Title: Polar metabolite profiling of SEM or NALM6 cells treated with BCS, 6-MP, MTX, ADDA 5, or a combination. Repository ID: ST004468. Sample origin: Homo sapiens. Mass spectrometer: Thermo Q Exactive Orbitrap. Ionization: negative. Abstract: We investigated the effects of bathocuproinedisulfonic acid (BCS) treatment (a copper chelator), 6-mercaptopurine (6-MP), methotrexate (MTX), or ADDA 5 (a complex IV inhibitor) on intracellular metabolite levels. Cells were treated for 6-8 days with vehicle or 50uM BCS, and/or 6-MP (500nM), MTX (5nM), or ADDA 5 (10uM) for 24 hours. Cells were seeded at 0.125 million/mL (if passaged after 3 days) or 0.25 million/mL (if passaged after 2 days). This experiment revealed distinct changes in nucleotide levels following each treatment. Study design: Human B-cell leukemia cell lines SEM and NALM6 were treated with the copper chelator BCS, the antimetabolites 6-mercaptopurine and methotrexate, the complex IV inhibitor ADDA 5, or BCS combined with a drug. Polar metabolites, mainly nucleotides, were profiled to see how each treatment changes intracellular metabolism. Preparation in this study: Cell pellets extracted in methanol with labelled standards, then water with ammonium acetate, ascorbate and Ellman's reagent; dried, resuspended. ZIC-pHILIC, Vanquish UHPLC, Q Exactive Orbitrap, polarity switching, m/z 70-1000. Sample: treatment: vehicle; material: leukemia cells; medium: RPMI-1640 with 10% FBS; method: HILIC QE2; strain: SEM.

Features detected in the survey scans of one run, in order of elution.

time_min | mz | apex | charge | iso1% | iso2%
2.21 | 138.032 | 1.3e5 | - | - | -
2.21 | 134.074 | 1.3e5 | - | - | -
2.24 | 202.074 | 1.9e5 | - | - | -
2.24 | 146.037 | 1.8e5 | - | - | -
2.24 | 237.125 | 1.7e5 | - | - | -
2.24 | 198.079 | 1.6e5 | - | - | -
2.24 | 173.048 | 1.6e5 | - | - | -
2.26 | 255.984 | 1.5e5 | - | - | -
2.26 | 268.073 | 1.9e6 | 1 | 14 | -
2.26 | 129.094 | 1.9e6 | - | - | -
2.26 | 94.981 | 1.6e6 | - | - | -
2.26 | 197.997 | 5.1e5 | - | - | -
2.26 | 438.991 | 1.9e5 | 1 | 17 | -
2.26 | 359.172 | 1.5e5 | 1 | 12 | -
2.26 | 161.084 | 1.3e5 | - | - | -
2.29 | 228.161 | 1.1e6 | 1 | 12 | -
2.29 | 295.898 | 3.4e5 | - | - | -
2.29 | 231.975 | 2.3e5 | - | - | -
2.31 | 848.606 | 2.1e5 | - | - | -
2.31 | 255.114 | 1.6e5 | - | - | -
2.34 | 241.085 | 1.5e5 | - | - | -
2.34 | 561.970 | 1.4e5 | - | - | -
2.34 | 170.996 | 1.3e5 | - | - | -
2.36 | 646.987 | 7.5e5 | 1 | 25 | 12
2.36 | 547.078 | 1.9e5 | - | - | -
2.36 | 193.008 | 1.9e6 | - | - | -
2.36 | 222.982 | 1.4e6 | 1 | 7 | -
2.36 | 164.990 | 8.3e5 | - | - | -
2.36 | 150.003 | 8.3e5 | - | - | -
2.36 | 171.104 | 6.5e5 | - | - | -
2.36 | 503.981 | 6.4e5 | 1 | 21 | -
2.36 | 153.024 | 5.1e5 | - | - | -
2.36 | 446.971 | 3.9e5 | - | - | -
2.36 | 458.067 | 3.6e5 | 1 | 41 | -
2.36 | 213.974 | 2.7e5 | - | - | -
2.36 | 122.008 | 2.6e5 | - | - | -
2.36 | 150.991 | 2.5e5 | - | - | -
2.36 | 136.995 | 2.3e5 | - | - | -
2.36 | 527.034 | 2.1e5 | 1 | 38 | -
2.36 | 150.021 | 1.7e5 | - | - | -
2.36 | 209.003 | 1.6e5 | - | - | -
2.38 | 428.056 | 1.5e5 | 1 | 22 | -
2.38 | 414.077 | 1.5e5 | - | - | -
2.38 | 443.038 | 1.4e5 | - | - | -
2.39 | 199.976 | 1.7e6 | 1 | 6 | 38
2.39 | 334.050 | 1.6e6 | 1 | 10 | -
2.39 | 141.984 | 1.5e6 | - | - | -
2.39 | 518.051 | 1.4e6 | 1 | 27 | -
2.39 | 126.997 | 1.3e6 | - | - | -
2.39 | 279.992 | 9.6e5 | 1 | 13 | -
2.39 | 127.986 | 7.7e5 | - | - | -
2.39 | 560.993 | 7.3e5 | 1 | 22 | 14
2.39 | 129.057 | 7.1e5 | - | - | -
2.39 | 515.981 | 6.9e5 | 1 | 20 | -
2.39 | 214.146 | 6.7e5 | - | - | -
2.39 | 206.005 | 6.2e5 | - | - | -
2.39 | 176.036 | 5.5e5 | - | - | -
2.39 | 661.057 | 5.2e5 | 1 | 30 | -
2.39 | 128.994 | 4.8e5 | - | - | -
2.39 | 143.981 | 4.7e5 | - | - | -
2.39 | 157.088 | 4.5e5 | - | - | -
2.39 | 183.103 | 4.0e5 | - | - | -
2.39 | 197.013 | 3.5e5 | - | - | -
2.39 | 255.060 | 3.3e5 | - | - | -
2.39 | 260.050 | 2.9e5 | - | - | -
2.39 | 396.033 | 2.6e5 | - | - | -
2.39 | 177.032 | 2.6e5 | - | - | -
2.39 | 207.013 | 2.5e5 | - | - | -
2.39 | 173.119 | 2.2e5 | - | - | -
2.39 | 259.034 | 2.1e5 | - | - | -
2.39 | 222.000 | 1.7e5 | - | - | -
2.39 | 206.058 | 1.5e5 | - | - | -
2.39 | 146.026 | 1.4e5 | - | - | -
2.39 | 266.013 | 1.4e5 | - | - | -
2.39 | 169.088 | 1.4e5 | - | - | -
2.39 | 145.088 | 1.4e5 | - | - | -
2.39 | 120.005 | 1.4e5 | - | - | -
2.39 | 256.156 | 1.4e5 | - | - | -
2.39 | 141.093 | 1.3e5 | - | - | -
2.39 | 253.047 | 1.3e5 | - | - | -
2.39 | 187.099 | 1.3e5 | - | - | -
2.41 | 475.111 | 1.1e6 | 1 | 25 | 5
2.41 | 497.093 | 2.3e5 | 1 | 24 | -
2.41 | 133.042 | 2.0e6 | 1 | 7 | 6
2.41 | 151.052 | 1.6e6 | - | - | -
2.41 | 105.047 | 7.1e5 | - | - | -
2.41 | 117.047 | 6.5e5 | - | - | -
2.41 | 122.026 | 5.8e5 | - | - | -
2.41 | 112.042 | 3.8e5 | - | - | -
2.41 | 134.050 | 3.7e5 | - | - | -
2.41 | 94.030 | 3.0e5 | - | - | -
2.41 | 108.066 | 2.5e5 | - | - | -
2.41 | 140.037 | 1.5e5 | - | - | -
2.44 | 122.037 | 8.3e5 | - | - | -
2.44 | 171.069 | 6.5e5 | - | - | -
2.44 | 119.026 | 5.5e5 | - | - | -
2.44 | 189.079 | 3.9e5 | - | - | -
2.44 | 177.079 | 3.7e5 | - | - | -
2.44 | 144.058 | 3.6e5 | - | - | -
2.44 | 172.064 | 3.1e5 | - | - | -
2.44 | 123.021 | 3.0e5 | - | - | -
2.44 | 139.052 | 2.9e5 | - | - | -
2.44 | 138.068 | 2.9e5 | - | - | -
2.44 | 164.048 | 2.8e5 | - | - | -
2.44 | 198.079 | 2.8e5 | - | - | -
2.44 | 166.063 | 2.6e5 | - | - | -
2.44 | 166.055 | 2.6e5 | - | - | -
2.44 | 108.021 | 2.4e5 | - | - | -
2.44 | 152.048 | 2.3e5 | - | - | -
2.44 | 178.063 | 2.3e5 | - | - | -
2.44 | 173.084 | 2.3e5 | - | - | -
2.44 | 161.084 | 2.1e5 | - | - | -
2.44 | 173.048 | 2.0e5 | - | - | -
2.44 | 174.068 | 2.0e5 | - | - | -
2.44 | 153.032 | 1.9e5 | - | - | -
2.44 | 179.058 | 1.8e5 | - | - | -
2.44 | 191.058 | 1.7e5 | - | - | -
2.44 | 183.068 | 1.7e5 | - | - | -
2.44 | 172.053 | 1.7e5 | - | - | -
2.44 | 190.074 | 1.6e5 | - | - | -
2.44 | 228.090 | 1.5e5 | - | - | -
2.44 | 214.074 | 1.5e5 | - | - | -
2.44 | 203.094 | 1.4e5 | - | - | -
2.44 | 205.074 | 1.4e5 | - | - | -
2.44 | 193.074 | 1.3e5 | - | - | -
2.44 | 140.048 | 1.3e5 | - | - | -
2.44 | 188.059 | 1.3e5 | - | - | -
2.46 | 278.013 | 1.6e5 | 1 | 12 | -
2.46 | 110.037 | 6.1e5 | - | - | -
2.51 | 76.988 | 2.3e5 | - | - | -
2.53 | 73.017 | 1.6e5 | - | - | -
2.56 | 90.010 | 5.6e5 | - | - | -
2.56 | 120.022 | 2.3e5 | - | - | -
2.61 | 94.981 | 1.6e6 | - | - | -
2.61 | 364.061 | 1.4e6 | - | - | -
2.61 | 107.062 | 7.3e5 | - | - | -
2.61 | 147.058 | 6.0e5 | - | - | -
2.61 | 135.053 | 6.0e5 | - | - | -
2.61 | 461.041 | 4.8e5 | 1 | 21 | -
2.61 | 290.990 | 2.4e5 | - | - | -
2.61 | 337.991 | 2.3e5 | 1 | 23 | -
2.61 | 172.992 | 2.2e5 | - | - | -
2.61 | 220.019 | 2.2e5 | - | - | -
2.61 | 183.996 | 2.0e5 | - | - | -
2.61 | 119.063 | 1.9e5 | - | - | -
2.61 | 846.592 | 1.8e5 | - | - | -
2.61 | 185.988 | 1.7e5 | - | - | -
2.61 | 137.026 | 1.6e5 | - | - | -
2.61 | 426.955 | 1.4e5 | - | - | -
2.61 | 591.159 | 1.3e5 | 1 | 20 | -
2.61 | 767.547 | 1.3e5 | - | - | -
2.61 | 135.987 | 1.3e5 | - | - | -
2.63 | 141.022 | 1.3e5 | - | - | -
2.70 | 272.050 | 2.0e5 | - | - | -
2.71 | 210.024 | 1.6e5 | - | - | -
2.73 | 135.052 | 2.2e5 | - | - | -
2.73 | 143.073 | 1.4e5 | - | - | -
2.76 | 164.084 | 1.5e5 | - | - | -
2.76 | 135.054 | 1.4e5 | - | - | -
2.76 | 870.591 | 1.3e5 | - | - | -
2.78 | 413.942 | 6.0e5 | - | - | -
2.78 | 261.937 | 4.5e5 | - | - | -
2.78 | 310.003 | 3.4e5 | - | - | -
2.78 | 220.019 | 2.4e5 | - | - | -
2.78 | 266.013 | 1.3e5 | 1 | 8 | -
2.81 | 126.013 | 6.5e5 | 1 | 15 | 35
2.81 | 192.068 | 1.4e5 | - | - | -
2.81 | 200.003 | 1.3e5 | - | - | -
2.83 | 820.574 | 4.0e5 | 1 | 49 | -
2.83 | 194.012 | 2.6e5 | - | - | -
2.83 | 101.061 | 2.3e5 | - | - | -
2.83 | 365.065 | 2.3e5 | - | - | -
2.83 | 144.031 | 2.2e5 | - | - | -
2.83 | 84.009 | 2.2e5 | - | - | -
2.83 | 848.606 | 1.5e5 | - | - | -
2.83 | 792.543 | 1.3e5 | - | - | -
2.83 | 750.549 | 1.3e5 | - | - | -
2.85 | 247.073 | 3.1e5 | 1 | 15 | -
2.86 | 219.078 | 1.5e5 | - | - | -
2.86 | 522.082 | 1.3e5 | 1 | 18 | -
2.90 | 115.032 | 1.9e5 | - | - | -
2.90 | 155.038 | 1.4e5 | - | - | -
2.95 | 94.981 | 1.9e6 | - | - | -
2.98 | 107.037 | 1.2e6 | - | - | -
2.98 | 122.037 | 6.4e5 | - | - | -
2.98 | 209.003 | 3.9e5 | - | - | -
2.98 | 202.074 | 2.1e5 | - | - | -
2.98 | 179.058 | 1.8e5 | - | - | -
2.98 | 181.063 | 1.7e5 | - | - | -
2.98 | 104.026 | 1.3e5 | - | - | -
3.00 | 100.040 | 2.5e5 | - | - | -
3.00 | 220.019 | 2.5e5 | - | - | -
3.00 | 223.986 | 2.1e5 | - | - | -
3.00 | 195.004 | 1.4e5 | - | - | -
3.02 | 353.049 | 4.9e5 | 1 | 22 | 3
3.03 | 150.003 | 1.2e6 | - | - | -
3.03 | 147.021 | 7.0e5 | - | - | -
3.03 | 122.008 | 5.5e5 | - | - | -
3.03 | 161.991 | 4.8e5 | - | - | -
3.03 | 136.995 | 3.9e5 | - | - | -
